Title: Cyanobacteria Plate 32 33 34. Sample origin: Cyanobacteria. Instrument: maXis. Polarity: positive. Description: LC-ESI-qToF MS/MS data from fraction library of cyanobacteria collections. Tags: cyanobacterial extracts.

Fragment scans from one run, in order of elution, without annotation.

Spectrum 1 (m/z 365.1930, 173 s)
> 30 %: m/z 193.0296, 195.0987, 365.1933
5–30 %: m/z 109.0655, 185.1170, 193.0821, 194.0328, 195.0258, 196.1025, 211.0397, 247.0887, 333.1660, 363.1771
≤ 5 %: m/z 167.0698, 193.1240, 194.0846, 196.1403, 229.0753, 235.0895, 289.0799

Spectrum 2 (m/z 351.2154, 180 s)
> 30 %: m/z 351.2151
5–30 %: m/z 107.0489, 273.1532, 349.2005
≤ 5 %: m/z 149.1004, 333.2010

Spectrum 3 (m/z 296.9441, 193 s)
> 30 %: m/z 139.0213, 140.9196, 296.9437
5–30 %: m/z 91.0536, 105.0690, 111.0256, 140.0255
≤ 5 %: m/z 106.0744, 141.0155

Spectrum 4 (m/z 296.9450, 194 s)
> 30 %: m/z 139.0212, 140.9193, 296.9445
5–30 %: m/z 111.0257, 140.0256
≤ 5 %: m/z 91.0539, 92.0622, 105.0693, 141.0159, 277.2152

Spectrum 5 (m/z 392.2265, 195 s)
> 30 %: m/z 214.1201
5–30 %: m/z 163.1067, 203.1015, 204.1056, 215.1227, 232.1330, 392.2264
≤ 5 %: m/z 167.0726, 189.1128, 193.1272, 205.0838, 224.9635, 273.2252

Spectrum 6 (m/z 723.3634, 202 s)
> 30 %: m/z 207.0985, 211.0641, 229.0750, 247.0851, 365.1929, 381.1676
5–30 %: m/z 167.0372, 193.0528, 197.0532, 199.0663, 212.0708, 217.0756, 223.0665, 230.0792, 233.0692, 237.0766, 239.0576, 240.0700, 241.0747, 248.0938, 257.0693, 259.0875, 275.0879, 293.1096, 311.1161, 339.0843, 345.1381, 363.1482, 364.1533, 366.1991, 367.1951, 382.1631, 383.1757, 395.1676, 399.1693, 723.3647

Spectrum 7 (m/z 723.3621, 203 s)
> 30 %: m/z 211.0633, 229.0746, 230.0770, 241.0740, 247.0852, 259.0847, 381.1647, 395.1675
5–30 %: m/z 185.0481, 193.0529, 195.0985, 199.0649, 207.0975, 213.0778, 215.0595, 217.0725, 221.0455, 223.0648, 227.0572, 231.0893, 237.0809, 239.0570, 257.0705, 263.0940, 273.1003, 275.0781, 277.1118, 293.1078, 305.1094, 307.1055, 311.1204, 323.1152, 345.1397, 363.1485, 365.1912, 380.1761

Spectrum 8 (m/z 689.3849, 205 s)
> 30 %: m/z 207.0992, 347.1824, 349.1985, 365.1937
5–30 %: m/z 208.1038, 247.1308, 260.1390, 261.1441, 319.1513, 320.1546, 331.1875, 348.1843, 350.2005, 366.1969, 689.3878
≤ 5 %: m/z 107.0497, 135.0399, 165.0850, 195.0989, 203.1022, 222.1240, 263.1264, 289.1391, 293.1333, 301.1393, 302.1486, 329.1761, 332.1968, 335.1472, 345.1674, 363.1765, 364.1830, 365.1361, 459.2290, 485.2476, 643.3578

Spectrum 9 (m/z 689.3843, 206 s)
> 30 %: m/z 207.0990, 347.1826, 349.1978, 365.1930
5–30 %: m/z 187.0728, 205.0808, 208.1033, 247.1292, 260.1377, 261.1454, 262.1534, 319.1528, 331.1889, 348.1855, 350.2029, 366.1969, 689.3794
≤ 5 %: m/z 109.0664, 137.0577, 166.0988, 195.0998, 204.1057, 219.1338, 231.1403, 259.1273, 301.1420, 320.1535, 329.1728, 332.1977, 333.2007, 360.2345, 363.1768, 367.1947, 460.2368, 643.3604

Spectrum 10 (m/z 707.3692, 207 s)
> 30 %: m/z 207.0994, 365.1938
5–30 %: m/z 195.0984, 205.0835, 208.1032, 261.1455, 319.1529, 331.1884, 366.1971
≤ 5 %: m/z 135.0421, 163.0724, 229.0740, 247.0842, 301.1407, 320.1544, 347.1814, 367.1986, 379.2416

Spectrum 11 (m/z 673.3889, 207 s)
> 30 %: m/z 207.0994, 331.1879, 347.1826, 349.1967, 365.1931
5–30 %: m/z 109.0291, 160.1238, 189.0822, 247.1304, 261.1415, 262.1558, 301.1360, 316.1891, 319.1526, 329.1719, 330.1760, 332.1897, 333.2056, 334.2126, 347.1441, 348.1836, 350.2038, 351.2126, 366.1974, 367.2044, 627.3474, 673.3945
≤ 5 %: m/z 331.0443, 375.2103

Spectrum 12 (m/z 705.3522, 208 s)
> 30 %: m/z 365.1944
5–30 %: m/z 205.0836, 206.1280, 207.0996, 319.1523, 331.1874, 366.1971
≤ 5 %: m/z 195.0984, 208.1037, 261.1470, 301.1410, 320.1549, 347.1805, 360.2381

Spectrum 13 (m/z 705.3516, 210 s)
> 30 %: m/z 365.1941
5–30 %: m/z 206.1278, 207.0992, 279.1206, 319.1515, 366.1974
≤ 5 %: m/z 165.0528, 205.0830, 208.1026, 261.1455, 301.1423, 331.1867, 363.1814, 367.2008

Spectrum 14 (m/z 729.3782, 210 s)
> 30 %: m/z 191.0673, 389.1931
5–30 %: m/z 158.0736, 179.0642, 205.0816, 207.0977, 228.1157, 229.0846, 231.0986, 233.1490, 245.1140, 285.1454, 291.1951, 349.1680, 365.1957, 366.1980, 371.1936, 387.1787, 390.1975, 390.3356, 391.2030
≤ 5 %: m/z 245.0834, 309.0637, 353.1660, 365.2657

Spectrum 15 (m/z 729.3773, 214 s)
> 30 %: m/z 365.1946, 389.1937
5–30 %: m/z 151.0349, 191.0646, 228.1054, 229.0818, 231.0980, 245.1139, 247.1295, 285.1483, 343.1505, 387.1770, 390.1979, 391.2126
≤ 5 %: m/z 149.0676, 179.0673, 221.1175, 248.1310, 273.0948, 275.2053, 291.1916, 311.1214, 356.1920, 366.1994, 385.1957, 388.1621

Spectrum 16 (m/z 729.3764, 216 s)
> 30 %: m/z 365.1938, 389.1923
5–30 %: m/z 135.0799, 151.0385, 191.0669, 205.0848, 207.0977, 215.1036, 217.0710, 219.0951, 221.1098, 229.0770, 231.0985, 245.1162, 247.1298, 257.1594, 261.1509, 273.1546, 281.1073, 301.1086, 311.1184, 319.1519, 343.1539, 353.2210, 383.1460, 384.2466, 387.1696, 390.1928, 391.2052

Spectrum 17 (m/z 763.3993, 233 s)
> 30 %: m/z 235.1300, 393.2244, 437.1936, 438.1958
5–30 %: m/z 205.0821, 236.1334, 391.2101, 392.1824, 392.2286, 394.2279, 761.4444
≤ 5 %: m/z 119.0844, 165.0904, 192.0691, 203.1159, 257.1122, 289.1747, 290.1747, 395.1769, 396.1717, 415.2084, 439.2124

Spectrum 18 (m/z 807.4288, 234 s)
> 30 %: m/z 437.1925
5–30 %: m/z 393.2269, 415.2086, 438.1985, 438.2484, 439.1997
≤ 5 %: m/z 235.1334, 415.2531

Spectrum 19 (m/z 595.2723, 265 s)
> 30 %: m/z 595.2706
5–30 %: m/z 423.1904
≤ 5 %: m/z 333.1758

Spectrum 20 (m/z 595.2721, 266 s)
> 30 %: m/z 595.2728
5–30 %: m/z 593.3102

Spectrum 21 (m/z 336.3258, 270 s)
> 30 %: m/z 256.1668
5–30 %: m/z 257.1707, 258.1716, 274.1765, 301.2140, 336.3214

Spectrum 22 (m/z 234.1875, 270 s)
> 30 %: m/z 105.0339, 234.1875
5–30 %: m/z 178.1231
≤ 5 %: m/z 104.0499, 106.0374, 122.0600, 128.1430, 179.1250

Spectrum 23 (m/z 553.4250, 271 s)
> 30 %: m/z 317.2090, 318.2125
5–30 %: m/z 185.1331, 187.1477, 256.1686, 257.1700, 274.1807, 277.2155, 319.2163, 535.4141, 553.4230
≤ 5 %: m/z 117.0695, 119.0885, 123.1118, 147.1132, 173.1342, 183.1215, 209.1627, 275.2024, 299.2000, 300.2079, 313.2118, 321.2307, 392.2803, 517.4108

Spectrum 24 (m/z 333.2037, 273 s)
> 30 %: m/z 256.1681
5–30 %: m/z 205.0812, 257.1685, 319.3008, 333.2018
≤ 5 %: m/z 123.0783, 256.9673

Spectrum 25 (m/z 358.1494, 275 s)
> 30 %: m/z 186.0327, 358.1494
5–30 %: m/z 122.0692, 124.0865, 137.0574, 139.1347, 187.0347, 243.0731, 244.0838, 260.0748
≤ 5 %: m/z 96.0799, 154.0618, 170.0399, 196.1114, 261.0876, 328.1381

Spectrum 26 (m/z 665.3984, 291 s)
> 30 %: m/z 355.1852
5–30 %: m/z 187.0702, 227.1030, 228.1054, 267.1327, 268.1428, 285.1429, 297.1480, 300.1310, 315.1570, 333.2013, 337.1738, 356.1885, 357.2033, 358.2086
≤ 5 %: m/z 105.0709, 116.9895, 131.0045, 132.0143, 145.0257, 159.0404, 173.0536, 188.0784, 231.0915, 246.1673, 269.1427, 283.1245, 334.2013, 339.1902, 353.1826, 357.1271, 359.2199

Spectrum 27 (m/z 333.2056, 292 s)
> 30 %: m/z 246.1599
5–30 %: m/z 205.1193, 247.1616, 278.1503, 333.2033
≤ 5 %: m/z 166.0957, 207.1001, 209.1151, 263.1618, 279.1523

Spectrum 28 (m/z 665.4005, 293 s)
> 30 %: m/z 268.1397, 355.1867
5–30 %: m/z 145.0251, 159.0400, 173.0556, 187.0714, 227.1014, 267.1348, 269.1440, 285.1422, 333.2058, 356.1888, 357.2023
≤ 5 %: m/z 103.9846, 131.0080, 188.0740, 201.0822, 202.0924, 213.0854, 217.0858, 228.1046, 231.0973, 246.1610, 253.1177, 263.1650, 286.1400, 296.1428, 297.1457, 300.1323, 317.2076, 337.1727, 355.1445, 358.2104, 665.3945

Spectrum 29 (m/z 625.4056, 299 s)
> 30 %: m/z 315.1934
5–30 %: m/z 207.0977, 287.1605, 316.1964, 317.2054, 318.1128, 333.2022, 334.2073, 622.0302, 625.4031
≤ 5 %: m/z 131.0814, 173.1329, 206.1283, 207.1359, 248.1367, 251.0942, 261.1471, 263.1250, 303.1574, 331.1538, 331.1856, 332.1949, 349.1760, 413.2746, 459.3010, 499.3013, 530.3221, 623.0290

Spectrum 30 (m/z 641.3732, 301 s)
> 30 %: m/z 333.2048
5–30 %: m/z 206.1277, 207.0994, 247.1312, 287.1609, 315.1935, 334.2066
≤ 5 %: m/z 133.0613, 208.1029, 235.1311, 246.1589, 248.1332, 316.1969

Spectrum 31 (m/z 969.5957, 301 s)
> 30 %: m/z 269.1060, 331.1578, 349.1693, 367.1790
5–30 %: m/z 211.0632, 229.0769, 241.0773, 247.0864, 251.0952, 252.0984, 270.1071, 285.1004, 287.1167, 291.1258, 309.1374, 332.1629, 350.1719, 368.1822, 463.2328, 503.2693, 543.2983, 544.3027, 583.3286, 623.3626, 641.3700, 642.3738
≤ 5 %: m/z 253.1095, 267.0905, 283.1180, 288.1178, 333.1737, 369.1874, 385.1901, 423.2056, 435.2059, 659.3899

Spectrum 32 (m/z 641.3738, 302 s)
> 30 %: m/z 247.1312, 333.2053
5–30 %: m/z 207.0998, 248.1345, 315.1931, 334.2065
≤ 5 %: m/z 206.1277, 246.1249, 287.1614, 316.1966

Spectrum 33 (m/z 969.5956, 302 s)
> 30 %: m/z 269.1062, 331.1593, 349.1692, 367.1792
5–30 %: m/z 241.0774, 251.0962, 255.0900, 270.1119, 281.1053, 285.1005, 287.1166, 288.1189, 309.1375, 332.1615, 350.1725, 351.1796, 368.1815, 385.1891, 463.2355, 543.2984, 544.3046, 623.3576, 641.3717
≤ 5 %: m/z 211.0628, 247.0835, 259.0850, 267.0879, 273.1048, 291.1256, 298.1064, 299.1143, 421.1877, 464.2364, 474.2271, 642.3745, 659.3825

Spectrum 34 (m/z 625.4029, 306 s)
> 30 %: m/z 315.1922, 316.1958
5–30 %: m/z 235.1283, 247.1314, 317.2075, 333.2033, 622.0264, 623.0391
≤ 5 %: m/z 131.0830, 147.1154, 246.1593, 248.1317, 275.2007, 276.2160, 313.1808, 314.1426, 315.2387, 334.2113, 349.1721, 607.3945, 623.3531

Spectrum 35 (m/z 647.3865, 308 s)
> 30 %: m/z 207.0984, 247.1297, 248.1320, 333.2042, 334.2065, 335.2121, 337.1059
5–30 %: m/z 205.1184, 206.1259, 208.1013, 235.1298, 236.1310, 238.1207, 246.1582, 287.1615, 288.1659, 315.1981, 316.1955, 317.2010, 336.2060, 337.1749, 337.2319, 338.1101, 338.1790, 339.1893
≤ 5 %: m/z 169.1039, 196.1003, 245.1415, 340.1954

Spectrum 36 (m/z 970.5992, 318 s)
> 30 %: m/z 331.1572, 349.1695, 367.1783
5–30 %: m/z 195.0355, 229.0794, 241.0764, 247.0832, 251.0930, 255.0868, 269.1047, 285.0976, 286.1078, 287.1143, 291.1297, 292.1303, 293.1088, 305.1476, 309.1348, 310.1384, 332.1600, 333.1667, 343.1791, 350.1705, 351.1753, 355.1852, 368.1840, 445.2680, 463.2385, 503.2668, 515.2587, 534.2695, 543.3029, 571.3330, 641.3702, 642.3818, 659.3839

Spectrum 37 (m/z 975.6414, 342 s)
> 30 %: m/z 251.0935, 269.1046, 333.1730, 351.1841, 369.1949, 545.3148
5–30 %: m/z 229.0718, 231.0906, 253.1062, 255.0881, 257.1072, 267.0946, 270.1093, 285.0986, 287.1153, 288.1167, 334.1763, 339.1827, 349.1698, 352.1871, 356.1944, 357.1999, 371.1940, 387.2097, 391.1801, 423.1995, 445.2680, 451.2360, 463.2360, 464.2382, 505.2803, 546.3171, 563.3182, 627.3917, 645.4033, 646.4032

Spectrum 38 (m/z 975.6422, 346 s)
> 30 %: m/z 229.0763, 241.0750, 247.0859, 259.0843, 333.1756, 351.1851, 369.1942, 663.4186
5–30 %: m/z 211.0636, 215.0531, 223.0617, 230.0822, 244.0914, 248.0851, 260.0909, 288.1231, 334.1742, 349.1750, 352.1893, 357.2011, 367.1518, 367.1792, 383.1706, 387.2046, 395.1770, 407.1771, 408.1828, 423.2067, 505.2823, 506.2837, 517.2842, 535.2937, 627.3936, 645.4048, 646.4108, 664.4207

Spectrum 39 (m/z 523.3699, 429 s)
> 30 %: m/z 273.1796, 523.3699
5–30 %: m/z 274.1818
≤ 5 %: m/z 275.1825, 291.1895

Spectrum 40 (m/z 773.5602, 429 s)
> 30 %: m/z 273.1810, 773.5624
5–30 %: m/z 274.1822, 523.3719
≤ 5 %: m/z 275.1839, 291.2011, 524.3771, 546.3646
